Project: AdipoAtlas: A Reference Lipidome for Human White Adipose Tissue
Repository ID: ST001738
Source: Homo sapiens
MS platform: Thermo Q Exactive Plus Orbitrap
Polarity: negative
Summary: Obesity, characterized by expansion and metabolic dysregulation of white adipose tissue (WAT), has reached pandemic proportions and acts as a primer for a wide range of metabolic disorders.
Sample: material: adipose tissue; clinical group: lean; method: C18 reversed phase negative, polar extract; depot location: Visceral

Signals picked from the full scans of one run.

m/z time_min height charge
598.855 22.56 6.0e4 -
323.909 22.56 4.2e4 -
504.865 22.57 1.4e5 1
572.852 22.57 1.0e5 -
134.865 22.59 1.3e6 -
158.978 22.61 1.2e6 -
594.854 22.63 5.7e4 -
650.868 22.63 2.5e5 -
640.839 22.63 8.2e4 -
820.740 22.65 4.9e4 1
134.865 22.67 1.3e6 -
1012.803 22.71 7.4e4 1
537.900 22.72 8.0e4 -
694.672 22.72 5.0e4 1
158.978 22.73 1.2e6 -
205.014 22.75 5.4e4 -
101.934 22.76 6.3e4 -
776.814 22.77 4.3e4 -
134.865 22.82 1.3e6 -
158.975 22.82 8.2e5 -
500.853 22.82 8.2e4 -
568.840 22.83 7.8e4 -
216.937 22.83 5.5e4 -
854.831 22.84 5.1e4 -
156.981 22.85 5.6e4 -
160.935 22.88 5.3e4 -
312.876 22.88 4.1e4 -
158.978 22.89 1.1e6 -
226.963 22.89 5.7e4 -
159.976 22.91 1.1e5 -
146.966 22.92 9.8e4 -
181.976 22.92 4.3e4 -
605.888 22.95 5.4e4 -
115.921 22.98 5.5e5 -
100.933 22.98 4.1e5 -
116.921 22.98 8.0e4 -
1026.819 22.98 7.7e4 1
578.869 22.99 3.3e5 -
137.036 22.99 9.1e4 -
786.843 23.00 9.0e4 -
502.850 23.00 5.6e4 -
708.826 23.00 5.3e4 -
704.815 23.00 4.4e4 -
165.979 23.06 2.5e5 -
105.017 23.08 1.1e5 -
716.840 23.11 4.8e4 -
134.047 23.13 6.1e4 -
165.979 23.14 2.5e5 -
104.021 23.14 6.4e4 -
740.847 23.16 5.7e4 -
580.866 23.18 1.0e5 -
570.837 23.18 5.3e4 -
134.865 23.19 1.1e6 -
115.921 23.19 5.8e5 -
656.885 23.19 4.5e5 -
646.856 23.19 2.1e5 -
782.831 23.19 8.7e4 -
636.828 23.19 6.3e4 -
216.937 23.19 5.5e4 -
702.878 23.19 4.9e4 -
724.873 23.20 2.4e5 -
822.756 23.20 7.0e4 -
849.775 23.20 6.1e4 1
579.872 23.20 3.9e4 -
594.843 23.21 5.5e4 -
848.772 23.24 9.7e4 -
134.865 23.25 1.1e6 -
432.865 23.30 8.9e4 -
181.976 23.30 4.0e4 -
638.824 23.31 4.1e4 -
112.983 23.35 5.2e4 -
216.937 23.40 5.2e4 -
139.007 23.42 3.1e5 -
434.862 23.43 5.1e4 -
714.844 23.45 1.7e5 -
181.976 23.45 3.9e4 -
928.835 23.46 4.7e4 -
648.853 23.48 8.8e4 -
590.902 23.48 4.5e4 -
556.874 23.48 4.4e4 -
662.830 23.48 4.1e4 -
511.885 23.48 4.0e4 -
672.859 23.49 9.0e4 -
860.847 23.49 8.1e4 -
181.976 23.51 4.0e4 -
1176.894 23.52 5.2e4 -
181.976 23.53 4.8e4 -
1150.878 23.57 7.3e4 1
205.014 23.60 6.4e4 -
158.978 23.63 1.1e6 -
1323.933 23.63 6.5e4 1
181.976 23.65 4.4e4 -
1194.904 23.77 4.2e4 1
1337.948 23.78 4.3e4 1
443.897 23.80 3.9e4 -
137.024 23.83 1.1e5 -
850.818 23.84 5.7e4 -
634.891 23.85 9.0e4 -
657.889 23.86 5.9e4 -
181.976 23.93 4.1e4 -
115.921 23.94 4.4e5 -
792.860 23.95 1.5e5 -
158.978 24.04 1.2e6 -
1178.909 24.06 7.4e4 1
115.921 24.10 2.6e5 -
181.976 24.10 4.0e4 -
138.987 24.16 4.9e4 -
205.014 24.16 7.6e4 -
228.963 24.17 9.8e4 -
160.976 24.18 2.1e5 -
165.979 24.23 1.9e5 -
139.007 24.29 2.7e5 -
761.597 24.30 8.5e4 1
158.978 24.40 1.3e6 -
488.887 24.40 3.9e4 -
702.878 24.41 6.6e4 -
115.921 24.42 3.9e5 -
792.860 24.42 1.5e5 -
860.847 24.42 8.1e4 -
605.888 24.42 5.7e4 -
928.835 24.42 5.4e4 -
725.876 24.42 3.9e4 1
718.856 24.42 1.2e5 -
786.843 24.42 7.3e4 -
850.819 24.42 6.1e4 -
634.891 24.43 9.8e4 -
568.840 24.43 7.0e4 -
165.979 24.44 2.4e5 -
590.902 24.44 4.3e4 -
656.885 24.45 4.7e5 -
216.937 24.45 5.8e4 -
323.909 24.45 4.3e4 -
708.826 24.48 4.2e4 -
265.875 24.50 4.7e4 -
716.840 24.50 4.5e4 -
640.839 24.51 6.1e4 -
782.831 24.52 8.8e4 -
808.834 24.52 4.2e4 -
263.877 24.53 8.7e4 -
526.855 24.53 6.2e4 -
570.837 24.53 4.7e4 -
578.869 24.54 3.4e5 1
724.873 24.54 2.8e5 -
646.856 24.54 2.1e5 1
672.859 24.54 9.2e4 -
572.852 24.54 8.9e4 -
740.847 24.54 6.5e4 -
636.828 24.54 5.6e4 -
556.874 24.54 4.5e4 -
650.868 24.55 1.9e5 1
594.843 24.55 5.5e4 -
638.824 24.55 4.1e4 -
537.900 24.55 8.4e4 -
776.814 24.55 3.9e4 -
714.844 24.58 1.4e5 -
704.815 24.58 4.7e4 -
657.889 24.59 5.9e4 -
502.850 24.59 5.7e4 -
854.830 24.59 4.5e4 -
181.976 24.61 4.3e4 -
160.976 24.65 2.0e5 -
451.292 24.69 1.1e5 -
160.976 24.70 2.0e5 -
181.976 24.70 4.5e4 -
157.012 24.72 1.9e5 -
205.014 24.74 7.7e4 -
160.976 24.74 2.2e5 -
204.124 24.77 1.1e5 1
204.017 24.77 6.0e4 -
139.007 24.79 2.7e5 -
160.976 24.82 2.2e5 -
299.919 24.83 5.8e4 -
139.007 24.89 2.6e5 -
160.976 24.91 2.1e5 -
181.976 24.92 4.0e4 -
139.007 24.97 2.7e5 -
181.976 24.97 4.2e4 -
112.983 25.06 6.9e4 -
160.976 25.06 2.1e5 -
181.976 25.07 4.5e4 -
605.888 25.08 7.3e4 -
928.835 25.08 6.3e4 -
662.830 25.09 4.9e4 -
158.975 25.15 5.5e5 -
128.035 25.15 7.6e4 -
434.862 25.15 5.5e4 -
134.865 25.16 1.2e6 -
115.921 25.16 3.9e5 -
366.875 25.16 6.1e4 -
187.942 25.19 9.8e4 -
579.872 25.20 4.6e4 -
228.903 25.21 8.2e4 -
216.937 25.21 6.9e4 -
160.976 25.25 2.2e5 -
117.056 25.31 4.1e4 -
860.848 25.33 1.0e5 -
181.976 25.34 4.9e4 -
386.940 25.41 6.3e4 -
134.865 25.42 1.1e6 -
160.976 25.44 2.3e5 -
181.976 25.55 4.7e4 -
716.840 25.56 6.3e4 -
134.865 25.60 1.2e6 -
724.873 25.60 3.1e5 -
134.865 25.64 1.2e6 -
134.865 25.69 1.2e6 -
160.976 25.71 2.4e5 -
172.941 25.74 5.1e4 -
322.893 25.76 3.9e4 -
197.963 25.78 1.1e5 -
101.934 25.79 4.8e4 -
134.865 25.81 1.2e6 -
570.837 25.83 6.8e4 -
510.881 25.84 5.0e5 -
512.878 25.84 1.6e5 -
568.840 25.84 1.0e5 -
186.982 25.85 5.7e4 -
250.965 25.87 7.9e4 -
181.976 25.88 4.3e4 -
432.865 25.89 9.1e4 -
238.932 25.90 6.4e5 -
104.954 25.90 2.2e5 -
249.964 25.90 1.8e5 -
318.952 25.90 8.4e4 -
527.871 25.90 4.2e4 -
442.894 25.91 5.3e5 -
360.974 25.91 7.4e4 -
112.999 25.91 4.4e4 -
134.865 25.93 1.3e6 -
230.900 25.93 5.7e4 -
160.976 25.95 2.1e5 -
918.806 25.95 4.2e4 -
216.937 25.99 7.5e4 -
160.976 26.00 2.2e5 -
469.913 26.01 1.1e5 -
578.869 26.02 4.1e5 -
500.853 26.02 1.0e5 -
488.887 26.02 5.8e4 -
704.815 26.02 5.4e4 -
374.907 26.02 5.1e5 -
134.865 26.03 1.3e6 -
638.824 26.04 4.8e4 -
594.843 26.05 7.5e4 -
160.976 26.07 2.2e5 -
526.855 26.07 7.5e4 -
420.900 26.07 6.5e4 -
134.865 26.08 1.3e6 -
782.831 26.08 1.1e5 -
265.875 26.08 6.9e4 -
502.850 26.08 6.3e4 -
714.844 26.08 1.7e5 -
428.962 26.08 5.9e4 -
196.023 26.11 4.0e4 -
160.976 26.13 2.2e5 -
310.931 26.18 6.2e5 -
160.976 26.20 2.1e5 -
102.957 26.21 6.1e5 -
307.923 26.21 4.8e4 -
205.014 26.21 4.3e4 -
333.938 26.21 1.6e5 -
170.944 26.22 1.4e5 -
112.983 26.22 5.8e4 -
390.881 26.22 4.7e4 -
595.859 26.22 4.0e4 -
112.988 26.24 6.4e4 -
443.897 26.24 4.5e4 -
134.865 26.29 1.3e6 -
636.828 26.29 7.4e4 -
624.862 26.29 4.3e4 -
646.857 26.30 2.5e5 -
205.014 26.31 4.3e4 -
160.976 26.37 2.2e5 -
292.987 26.37 6.8e4 -
376.904 26.43 1.9e5 -
496.949 26.44 4.8e4 -
226.963 26.46 5.7e4 -
648.853 26.47 8.3e4 -
112.983 26.47 6.5e4 -
205.014 26.50 5.6e4 -
160.976 26.51 2.2e5 -
730.830 26.51 4.1e4 -
850.819 26.53 6.7e4 -
511.885 26.53 5.2e4 -
323.909 26.54 5.3e4 -
458.868 26.55 6.6e4 -
181.976 26.56 4.8e4 -
218.934 26.56 4.3e4 -
160.976 26.57 2.2e5 -
444.891 26.57 1.8e5 -
580.866 26.58 1.4e5 -
574.849 26.58 6.0e4 -
537.900 26.59 1.0e5 -
356.888 26.60 4.4e4 -
354.909 26.65 6.8e4 -
160.976 26.70 2.2e5 -
375.910 26.72 4.5e4 -
155.874 26.74 1.2e5 -
657.889 26.78 7.3e4 -
146.966 26.79 1.1e5 -
240.929 26.82 2.1e5 -
306.919 26.83 8.1e5 -
298.887 26.83 8.6e4 -
160.976 26.84 2.4e5 -
564.937 26.87 3.9e4 -
181.976 26.92 5.0e4 -
160.976 26.94 2.3e5 -
642.836 26.94 4.0e4 -
308.916 26.96 2.7e5 -
263.878 26.96 1.3e5 -
401.925 26.96 1.2e5 -
114.990 26.97 9.2e4 -
364.878 27.05 9.5e4 -
286.922 27.05 4.2e4 -
317.951 27.07 2.1e5 -
531.884 27.08 4.2e4 -
160.976 27.11 2.3e5 -
296.890 27.11 1.4e5 -
139.007 27.12 3.1e5 -
121.913 27.12 4.0e4 -
205.014 27.13 4.6e4 -
129.976 27.14 4.3e5 -
506.861 27.16 5.9e4 -
160.976 27.18 2.4e5 -
556.874 27.23 5.4e4 -
640.839 27.25 1.2e5 -
454.927 27.25 6.5e4 -
438.874 27.26 5.6e4 -
395.909 27.26 4.8e4 -
300.902 27.27 1.1e5 -
370.887 27.27 6.9e4 -
181.976 27.27 5.3e4 -
265.951 27.28 1.1e5 -
160.976 27.29 2.2e5 -
119.947 27.29 8.2e4 -
288.900 27.29 4.6e4 -
302.899 27.32 4.1e4 -
138.020 27.37 8.0e4 -
181.976 27.42 4.8e4 -
844.802 27.42 4.0e4 -
776.814 27.44 6.1e4 -
499.918 27.44 4.8e4 -
180.973 27.45 1.2e6 -
656.885 27.45 5.9e5 -
401.885 27.45 9.6e4 -
396.891 27.45 5.1e4 -
469.873 27.45 4.7e4 -
588.898 27.46 1.3e6 1
582.881 27.46 7.9e5 -
718.856 27.46 2.9e5 1
708.827 27.46 7.9e4 -
922.818 27.46 6.3e4 -
431.930 27.46 6.2e4 -
174.952 27.46 5.8e4 -
725.876 27.46 5.7e4 -
770.866 27.46 4.7e4 -
537.860 27.46 4.7e4 -
605.848 27.46 4.7e4 -
406.881 27.46 4.3e4 -
996.822 27.46 4.2e4 -
334.898 27.46 4.0e4 -
604.872 27.47 2.2e5 1
792.860 27.47 1.9e5 -
504.865 27.47 1.7e5 -
572.852 27.47 1.6e5 -
854.831 27.47 1.2e5 1
672.859 27.47 1.2e5 -
740.847 27.47 9.2e4 -
808.834 27.47 6.3e4 -
432.926 27.47 5.7e4 -
730.831 27.47 5.1e4 -
802.817 27.47 5.0e4 -
990.805 27.47 4.7e4 -
514.893 27.48 1.1e6 1
446.906 27.48 1.0e6 1
650.869 27.48 5.2e5 1
566.903 27.48 2.7e5 1
498.916 27.48 2.7e5 -
468.897 27.48 2.6e5 -
536.884 27.48 2.5e5 1
786.843 27.48 1.8e5 1
390.892 27.48 1.7e5 -
436.877 27.48 1.4e5 -
458.879 27.48 1.3e5 -
402.885 27.48 1.0e5 1
702.878 27.48 8.2e4 1
662.842 27.48 7.6e4 -
335.896 27.48 5.9e4 -
870.805 27.48 4.4e4 -
500.913 27.48 4.4e4 -
228.970 27.48 4.3e4 -
781.829 27.48 4.1e4 -
1058.792 27.48 4.0e4 -
430.928 27.48 3.8e5 -
634.891 27.48 1.8e5 1
400.909 27.48 1.7e5 -
530.867 27.48 1.6e5 -
332.922 27.48 1.6e5 -
598.855 27.48 1.4e5 -
526.867 27.48 1.3e5 -
333.898 27.48 1.2e5 -
